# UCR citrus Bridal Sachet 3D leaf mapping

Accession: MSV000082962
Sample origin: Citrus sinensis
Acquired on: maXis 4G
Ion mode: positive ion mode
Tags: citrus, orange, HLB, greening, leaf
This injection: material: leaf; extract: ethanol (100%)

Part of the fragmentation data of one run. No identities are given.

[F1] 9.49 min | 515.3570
m/z	height
89.060	40
121.063	20
133.088	25
134.089	22
135.089	19
147.072	15
165.088	29
177.110	28
211.128	21
221.140	17
232.127	17
277.210	21
365.971	15
403.200	17
403.232	100
417.157	17
513.331	17
515.363	57

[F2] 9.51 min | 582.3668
m/z	height
89.060	6
127.035	7
142.056	3
169.083	3
171.061	4
200.098	3
234.196	4
259.108	3
285.282	4
294.879	3
347.167	3
509.272	5
567.448	26
568.444	3
574.872	5
578.414	4
579.417	5
582.368	100

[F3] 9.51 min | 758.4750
m/z	height
155.069	3
156.069	4
213.108	3
214.121	3
215.090	3
233.194	2
234.197	4
234.918	3
271.167	3
435.212	4
479.228	2
750.460	3
754.514	7
754.565	3
755.524	5
756.523	4
756.846	3
758.471	100

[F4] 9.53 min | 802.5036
m/z	height
127.034	4
168.099	5
199.092	5
222.140	4
260.123	5
270.712	5
375.202	7
403.012	4
463.250	5
479.238	5
480.255	5
552.299	5
761.031	5
798.553	11
799.516	5
799.566	7
800.503	4
802.500	100

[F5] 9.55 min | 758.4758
m/z	height
127.042	4
148.086	5
246.109	6
255.146	4
258.075	4
299.069	4
303.136	5
339.004	5
347.158	6
419.223	6
508.281	5
523.266	4
640.066	5
700.753	4
738.486	5
754.522	9
755.513	9
758.473	100

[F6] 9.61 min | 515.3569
m/z	height
133.068	14
133.086	31
147.080	34
166.110	12
175.095	10
177.110	45
221.136	18
233.191	18
254.142	11
277.212	12
315.193	10
379.788	14
400.826	12
403.231	24
508.846	28
510.332	11
511.324	11
515.363	100

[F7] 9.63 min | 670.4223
m/z	height
90.067	3
171.065	3
184.221	2
215.087	3
243.121	2
246.110	2
257.146	3
271.154	4
277.250	2
315.898	3
348.168	2
435.219	2
597.319	3
602.821	2
621.226	2
650.446	3
667.476	7
670.422	100

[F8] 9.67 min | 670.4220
m/z	height
89.061	2
125.056	3
139.071	3
155.070	3
171.064	4
172.070	3
199.089	4
200.099	2
218.074	3
303.145	2
307.123	2
347.171	4
369.208	2
391.197	2
419.228	4
542.657	2
663.106	2
670.421	100

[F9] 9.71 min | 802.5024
m/z	height
154.074	5
163.132	5
202.079	5
227.102	5
233.187	5
287.123	5
331.174	6
435.247	5
551.303	6
567.304	7
642.440	5
685.032	5
729.400	7
730.392	6
798.497	8
798.540	14
799.561	10
802.502	100

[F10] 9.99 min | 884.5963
m/z	height
89.060	28
121.063	16
132.987	11
133.061	10
133.088	22
147.088	13
163.028	8
177.029	10
233.166	10
233.190	44
257.187	9
259.202	30
277.224	27
557.846	10
615.322	9
867.580	10
868.572	13
884.593	100

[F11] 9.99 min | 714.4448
m/z	height
89.059	4
150.100	4
155.066	5
276.117	3
287.143	4
347.164	2
391.190	3
419.231	2
435.217	4
438.171	2
463.250	2
479.244	3
593.284	3
641.360	2
655.376	3
710.494	4
711.511	3
714.446	100

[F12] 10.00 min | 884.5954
m/z	height
89.061	4
119.085	3
133.083	4
177.114	5
199.093	3
233.203	6
234.170	4
347.167	6
397.239	7
405.146	4
405.966	3
457.266	4
541.254	4
579.876	3
757.470	3
867.566	9
868.567	5
884.595	100

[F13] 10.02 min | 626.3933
m/z	height
133.088	5
216.096	4
405.207	5
457.249	4
462.206	5
478.227	4
531.241	15
549.261	5
551.263	5
552.273	5
554.305	4
559.231	10
605.274	9
606.283	7
623.285	59
623.443	5
624.284	21
626.394	100

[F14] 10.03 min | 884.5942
m/z	height
121.064	8
133.085	27
147.065	7
149.083	6
165.080	9
190.054	7
233.193	8
243.107	7
277.209	9
335.263	5
429.168	6
803.738	8
867.575	11
868.554	15
870.508	8
880.538	6
882.582	6
884.593	100

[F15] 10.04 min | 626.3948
m/z	height
155.071	4
287.144	8
347.167	6
391.186	5
434.983	4
476.220	4
515.245	5
521.270	4
532.241	5
533.253	5
550.247	4
551.282	6
559.228	6
605.281	8
623.288	51
623.440	9
624.290	27
626.395	100

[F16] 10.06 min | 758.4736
m/z	height
89.065	3
134.077	2
159.102	2
176.105	2
179.123	3
188.059	2
259.116	3
260.988	2
303.149	3
331.184	3
347.162	2
375.202	2
436.251	2
479.248	2
507.277	3
754.514	6
755.508	4
758.473	100

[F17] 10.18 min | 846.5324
m/z	height
101.059	5
117.093	5
134.095	7
155.068	9
199.088	8
221.139	7
233.186	7
313.262	6
639.361	6
713.446	6
773.405	7
774.426	7
808.013	9
842.567	21
842.630	5
843.546	6
843.589	10
846.525	100

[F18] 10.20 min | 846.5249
m/z	height
89.055	4
139.071	4
217.193	4
232.093	8
234.192	5
243.118	5
262.108	4
278.209	5
347.203	6
347.789	6
481.650	4
551.304	5
613.122	4
665.169	5
701.426	4
808.011	9
842.593	12
846.525	100

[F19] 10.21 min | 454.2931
m/z	height
113.134	78
121.068	28
133.087	91
163.105	41
188.108	36
232.128	41
278.222	29
348.861	27
363.182	49
383.002	29
385.315	28
389.720	35
408.011	31
423.283	38
445.276	55
451.228	29
451.298	100
452.294	68

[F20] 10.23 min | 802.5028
m/z	height
87.043	4
133.079	5
173.118	4
188.052	4
215.080	5
248.167	5
273.157	4
376.210	4
463.252	6
464.253	4
507.282	6
729.417	5
730.392	4
787.496	3
798.557	14
799.554	5
800.561	4
802.501	100

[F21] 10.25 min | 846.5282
m/z	height
143.112	7
147.085	7
173.988	8
178.117	6
199.085	14
243.118	9
277.226	10
278.221	7
317.938	7
339.268	6
507.278	12
686.398	6
774.453	6
807.999	13
808.307	8
842.583	24
843.575	7
846.526	100

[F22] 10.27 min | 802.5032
m/z	height
87.043	3
243.122	5
271.154	3
287.162	3
303.146	3
347.171	3
375.199	4
403.232	3
500.291	3
551.297	4
573.162	3
663.376	3
680.621	2
781.485	3
798.544	8
799.012	3
799.563	5
802.501	100

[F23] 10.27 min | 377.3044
m/z	height
95.087	68
98.993	64
123.080	50
179.139	100
180.148	78
191.146	46
260.809	44
261.228	34
265.257	32
271.064	44
275.839	32
317.828	28
331.208	64
331.255	24
341.288	40
347.389	40
362.304	22
375.258	26

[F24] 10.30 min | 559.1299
m/z	height
177.111	3
223.063	12
224.064	9
225.042	9
226.046	4
227.040	5
285.008	4
287.006	5
299.058	6
301.062	8
355.069	6
356.067	4
357.065	13
371.102	3
372.100	5
373.096	20
374.095	7
559.131	100

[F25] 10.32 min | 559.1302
m/z	height
133.086	8
223.066	8
225.038	11
225.061	7
227.039	8
285.007	12
287.010	6
299.065	5
300.059	7
301.059	8
302.058	6
356.068	7
357.061	10
371.099	10
372.098	5
373.097	19
374.093	7
559.129	100

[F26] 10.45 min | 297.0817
m/z	height
109.070	13
153.001	8
205.015	6
212.993	7
223.028	9
224.044	8
225.039	44
226.042	25
228.084	9
255.000	7
265.016	10
266.016	15
266.997	63
281.049	20
282.045	9
283.030	100
284.008	12

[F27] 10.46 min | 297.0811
m/z	height
87.047	11
149.007	10
222.011	11
225.045	61
226.037	22
227.016	23
252.870	10
265.020	27
265.902	11
266.026	14
266.996	74
268.001	13
268.993	24
281.046	36
283.025	100
283.174	14
284.022	11
297.080	53

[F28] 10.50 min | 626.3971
m/z	height
87.045	3
90.980	4
127.037	5
171.065	2
199.092	3
243.117	3
246.106	3
254.146	4
288.155	2
296.700	2
553.297	7
606.412	4
609.329	3
622.469	2
623.386	4
623.441	4
624.340	3
626.397	100

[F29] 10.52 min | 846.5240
m/z	height
81.117	5
163.111	4
233.043	4
243.120	8
248.917	5
277.226	5
313.285	5
347.172	7
377.195	4
463.278	5
595.359	6
687.787	4
778.724	5
807.902	5
842.534	9
842.572	15
843.595	6
846.522	100

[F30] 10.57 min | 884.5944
m/z	height
87.046	9
89.060	15
121.064	5
131.071	5
133.082	7
135.084	6
233.188	24
234.198	6
277.217	13
323.077	5
483.371	5
530.846	5
559.404	6
579.260	6
627.455	6
662.495	6
867.579	10
884.594	100

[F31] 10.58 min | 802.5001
m/z	height
89.053	2
128.951	2
171.064	2
177.114	3
199.090	3
277.212	3
303.131	4
323.260	2
331.187	2
435.209	2
436.227	2
480.254	3
551.306	4
798.538	7
799.555	4
800.194	4
800.496	2
802.502	100

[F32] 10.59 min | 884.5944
m/z	height
87.042	5
89.062	7
107.045	6
119.086	6
133.084	9
150.094	6
165.093	7
217.182	8
224.969	5
233.188	36
234.194	8
251.039	7
277.228	10
628.468	6
759.165	10
815.412	6
868.586	10
884.594	100

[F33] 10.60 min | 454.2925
m/z	height
89.058	54
133.089	77
136.036	39
137.137	37
166.091	59
169.103	34
226.106	38
245.225	32
315.961	36
326.207	38
387.740	40
389.196	70
389.228	39
389.718	66
431.743	49
443.297	33
451.293	100
452.289	66

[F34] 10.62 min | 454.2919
m/z	height
107.072	31
121.072	33
131.081	25
133.089	76
148.020	25
166.090	31
210.119	40
227.159	25
232.132	34
234.185	26
271.152	29
321.244	35
326.201	33
390.225	41
436.234	25
445.784	27
446.284	33
451.291	100

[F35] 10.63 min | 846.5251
m/z	height
80.948	4
129.988	4
133.087	4
171.058	6
243.118	5
260.112	4
278.220	4
348.173	4
419.230	5
436.229	4
515.209	5
523.272	4
725.165	4
773.429	6
808.005	5
842.573	18
843.572	5
846.529	100

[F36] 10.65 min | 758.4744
m/z	height
177.109	4
218.075	4
262.100	3
271.154	4
287.144	3
332.181	2
347.171	4
479.258	3
524.265	3
544.305	2
644.594	3
685.378	3
686.395	3
699.386	3
737.528	4
754.523	6
755.517	3
758.476	100

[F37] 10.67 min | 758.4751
m/z	height
133.077	2
156.080	2
215.088	2
246.106	3
257.142	2
287.142	2
331.169	4
419.221	2
420.218	3
463.254	2
523.252	3
524.277	2
659.287	2
685.366	4
754.518	7
755.411	3
755.530	3
758.474	100

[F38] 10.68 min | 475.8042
m/z	height
89.058	67
121.064	39
133.083	100
165.093	29
177.107	48
210.120	30
233.186	46
265.165	41
277.207	27
408.755	27
411.229	35
411.733	35
459.274	48
464.804	34
467.297	63
467.794	36
473.333	31
475.808	26

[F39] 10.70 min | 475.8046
m/z	height
121.061	100
133.086	30
147.084	26
226.118	24
232.095	22
232.116	27
251.077	27
257.178	26
278.191	22
278.216	45
298.163	27
314.977	27
337.062	26
345.743	22
409.241	31
459.281	49
464.813	39
465.310	24

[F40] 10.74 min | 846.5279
m/z	height
91.075	4
120.048	4
140.058	4
199.091	10
327.206	4
331.181	4
419.224	4
435.290	5
507.278	5
614.468	6
773.423	6
774.434	5
808.009	4
842.566	19
842.982	4
843.567	6
843.606	6
846.524	100

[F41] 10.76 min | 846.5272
m/z	height
133.088	6
145.027	5
155.071	6
176.010	5
216.092	6
275.210	5
287.146	7
339.292	5
391.190	6
463.244	6
547.224	7
611.356	6
713.429	6
825.540	5
842.559	5
843.572	14
844.594	5
846.530	100

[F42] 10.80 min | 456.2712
m/z	height
89.059	52
119.954	13
121.066	30
141.051	13
177.110	31
188.097	29
233.191	24
243.150	14
261.150	12
282.186	16
298.168	13
371.234	13
389.228	20
445.278	47
445.778	20
451.230	19
454.247	22
456.266	100

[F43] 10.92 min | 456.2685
m/z	height
87.049	15
89.056	17
107.089	12
133.085	42
134.086	15
155.095	14
177.114	19
225.128	13
233.188	28
259.885	16
262.114	13
287.124	14
315.211	14
388.237	13
389.209	30
445.281	22
454.283	12
456.266	100

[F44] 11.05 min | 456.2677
m/z	height
87.039	13
89.060	21
113.129	15
119.047	15
166.091	14
210.120	16
226.119	16
236.137	14
262.103	12
282.180	17
326.204	28
363.178	19
389.209	19
390.211	18
392.242	16
437.222	18
445.821	16
456.265	100

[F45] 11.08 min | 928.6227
m/z	height
89.058	8
127.010	7
135.121	14
177.116	6
190.831	7
205.957	9
209.114	7
233.191	26
247.195	9
277.213	10
359.246	8
391.183	8
625.138	7
911.610	9
912.588	7
915.466	7
915.574	12
928.625	100

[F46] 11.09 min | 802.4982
m/z	height
129.049	3
199.093	8
232.089	3
243.119	5
251.918	3
259.115	4
262.103	3
277.215	3
279.222	3
551.301	3
595.313	2
669.410	3
729.394	3
798.548	16
798.634	3
799.545	6
800.307	3
802.503	100

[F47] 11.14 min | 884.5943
m/z	height
89.056	5
133.081	14
135.081	7
177.126	8
217.953	6
227.138	5
233.191	12
235.135	7
277.219	16
278.208	5
299.183	5
329.015	5
713.442	8
714.466	5
817.732	5
867.546	8
868.591	10
884.595	100

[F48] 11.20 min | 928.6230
m/z	height
89.055	9
133.082	23
161.114	10
163.113	10
209.112	9
222.953	9
233.188	14
277.209	15
355.005	10
490.846	9
573.054	9
684.335	13
739.484	11
757.417	16
757.468	23
758.468	13
911.605	8
928.623	100

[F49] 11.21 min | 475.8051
m/z	height
86.095	24
89.058	72
133.082	100
156.105	25
171.062	37
177.112	44
233.186	48
277.217	48
310.208	29
346.754	28
411.226	24
433.225	24
459.282	34
460.294	24
467.298	25
467.792	26
473.337	35
475.806	32

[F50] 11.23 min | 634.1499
m/z	height
223.064	7
224.064	7
225.058	15
226.062	8
227.038	9
286.009	7
299.070	8
301.057	10
355.072	10
357.066	9
358.066	7
371.103	7
372.100	7
373.101	15
374.095	11
447.118	7
448.115	10
634.153	100

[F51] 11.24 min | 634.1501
m/z	height
223.065	5
224.064	11
225.042	6
225.061	10
226.040	8
227.038	11
285.030	4
287.009	7
299.062	10
301.062	9
356.070	5
358.064	7
371.101	5
372.100	7
373.100	14
374.099	7
375.104	7
634.151	100

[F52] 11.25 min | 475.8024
m/z	height
121.063	14
133.083	17
134.086	14
165.094	19
175.093	24
178.114	15
210.118	14
277.218	17
283.177	15
298.165	14
411.230	49
456.314	16
459.278	100
464.819	22
467.288	34
467.800	21
468.303	20
473.329	22

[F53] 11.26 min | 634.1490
m/z	height
207.032	4
223.069	5
224.061	8
225.040	8
283.047	5
286.999	4
299.057	6
300.060	5
301.056	7
355.063	5
357.064	4
358.065	7
372.102	11
373.091	12
374.096	14
375.100	4
630.990	5
634.149	100

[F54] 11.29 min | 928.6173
m/z	height
79.958	6
89.060	12
147.075	7
177.112	11
203.174	7
235.971	9
241.077	8
277.069	10
277.216	15
700.045	6
711.715	7
789.716	7
801.487	12
802.487	8
889.260	7
911.570	7
923.986	12
928.619	100

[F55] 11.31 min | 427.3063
m/z	height
137.094	9
144.071	15
164.130	9
209.117	10
221.133	9
234.193	12
235.186	8
244.885	11
256.980	9
277.216	19
281.192	12
283.183	12
315.180	100
318.317	11
385.859	8
415.256	8
425.182	12
427.311	75

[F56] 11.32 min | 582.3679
m/z	height
127.034	3
171.064	3
200.084	2
215.088	2
232.095	3
243.117	6
298.160	2
332.171	2
509.269	4
562.383	3
579.413	4
580.355	2
582.368	100

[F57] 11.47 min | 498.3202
m/z	height
87.045	11
133.085	18
233.188	9
243.151	7
277.212	10
430.770	12
431.269	11
431.760	8
433.238	9
433.739	7
451.224	8
487.334	9
487.850	8
489.302	19
494.314	9
495.250	10
495.322	100
496.350	14

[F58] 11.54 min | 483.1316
m/z	height
89.074	12
133.085	19
146.099	12
147.078	12
150.059	11
209.117	13
223.059	17
227.050	12
233.171	12
268.972	12
277.215	15
286.010	13
349.894	12
359.206	34
471.330	38
480.279	20
481.263	100
483.133	98

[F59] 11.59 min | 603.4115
m/z	height
87.047	41
89.059	69
119.084	20
133.084	67
165.090	23
166.096	33
177.116	50
233.188	66
266.161	20
277.214	71
286.021	20
462.684	20
491.278	48
600.348	21
601.281	27
601.334	35
601.850	25
603.416	100

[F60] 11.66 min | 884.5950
m/z	height
89.061	6
107.088	4
121.069	4
127.033	5
133.087	8
147.082	8
149.105	5
177.109	11
225.091	4
233.191	22
277.218	5
410.831	4
595.343	4
713.444	7
801.471	4
867.576	4
870.520	4
884.592	100

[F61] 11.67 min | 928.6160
m/z	height
89.058	14
135.080	8
233.190	22
249.036	10
259.207	8
277.212	15
364.780	9
401.012	9
599.019	9
632.393	8
669.415	11
757.471	22
759.503	12
791.978	11
801.513	16
831.406	10
924.045	10
928.618	100

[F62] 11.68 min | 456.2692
m/z	height
89.062	15
121.067	16
184.896	9
188.103	10
219.121	9
247.150	10
254.143	15
270.151	9
277.217	10
287.143	10
321.249	9
389.209	8
392.408	14
445.283	11
450.295	7
453.782	15
454.342	8
456.270	100

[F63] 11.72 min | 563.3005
m/z	height
404.193	3
405.202	3
419.217	6
432.213	3
433.210	6
434.244	4
435.253	7
436.251	5
447.215	11
448.219	4
461.240	4
462.237	3
508.279	3
535.296	7
536.303	5
560.381	4
561.383	3
563.302	100

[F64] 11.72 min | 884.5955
m/z	height
89.060	6
133.081	4
134.088	5
135.078	4
233.190	8
255.158	5
277.216	5
284.814	4
290.101	3
361.229	5
455.048	3
708.222	4
713.425	6
713.463	6
714.461	6
758.491	3
867.558	9
884.596	100

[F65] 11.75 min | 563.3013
m/z	height
89.059	2
133.087	2
404.202	1
405.208	4
419.222	3
433.199	3
434.248	3
435.254	6
436.254	3
447.218	6
448.215	3
448.260	2
449.228	2
461.221	2
534.255	2
535.298	6
560.384	7
563.300	100

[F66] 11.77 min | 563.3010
m/z	height
89.060	8
133.084	4
277.216	5
405.204	6
419.222	6
433.191	5
433.241	3
434.205	4
435.259	6
447.219	13
448.219	4
449.282	5
461.248	5
535.297	7
553.371	7
560.380	9
561.393	8
563.300	100

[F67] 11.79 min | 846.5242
m/z	height
165.102	6
171.050	4
234.197	4
243.117	5
279.163	3
323.238	3
331.163	5
391.192	3
426.844	4
516.285	4
597.363	5
603.460	4
713.440	6
807.996	4
834.046	4
842.568	14
844.595	6
846.524	100

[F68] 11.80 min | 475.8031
m/z	height
89.058	36
102.066	24
121.067	21
133.084	39
144.076	24
175.093	39
177.115	23
199.126	25
209.112	29
232.129	36
233.198	21
241.138	26
243.146	28
411.229	32
411.731	62
459.277	100
467.288	88
475.801	60

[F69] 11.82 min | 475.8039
m/z	height
87.041	32
122.067	38
123.122	28
133.085	52
175.095	30
188.103	48
210.115	30
233.190	55
321.248	31
408.756	50
411.225	100
411.743	29
412.236	37
459.283	37
464.811	32
465.314	43
467.293	60
475.809	65

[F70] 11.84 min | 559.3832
m/z	height
89.058	27
113.131	18
119.085	13
121.063	16
133.084	15
165.095	28
177.111	26
233.188	27
277.212	20
278.222	16
283.169	18
359.201	14
447.242	13
448.271	13
492.743	15
515.341	13
553.372	20
559.390	100

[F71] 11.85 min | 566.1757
m/z	height
167.054	13
175.097	12
184.880	12
225.039	14
239.091	17
283.033	18
299.060	100
300.059	46
301.060	21
344.971	16
346.971	13
415.034	14
503.108	60
504.101	19
547.333	19
563.304	31
564.302	14
564.354	20

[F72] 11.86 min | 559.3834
m/z	height
89.062	26
121.066	24
133.084	78
175.100	20
177.112	34
195.122	20
209.120	13
210.121	23
221.138	20
233.186	38
277.217	35
278.226	20
447.255	32
471.345	15
493.314	15
534.274	17
557.346	14
559.391	100

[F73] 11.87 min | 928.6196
m/z	height
87.042	10
89.060	29
121.066	10
135.081	7
147.077	10
233.156	8
233.191	15
247.140	8
277.214	18
425.117	7
660.712	9
669.433	10
757.471	30
758.464	12
771.390	8
924.160	8
926.659	19
928.621	100

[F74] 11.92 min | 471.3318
m/z	height
87.040	36
89.059	63
113.128	14
121.064	35
133.083	100
177.113	29
188.100	26
209.118	16
210.109	22
233.193	27
277.213	34
282.194	16
359.207	61
360.211	24
435.271	15
451.226	19
465.308	27
471.336	63
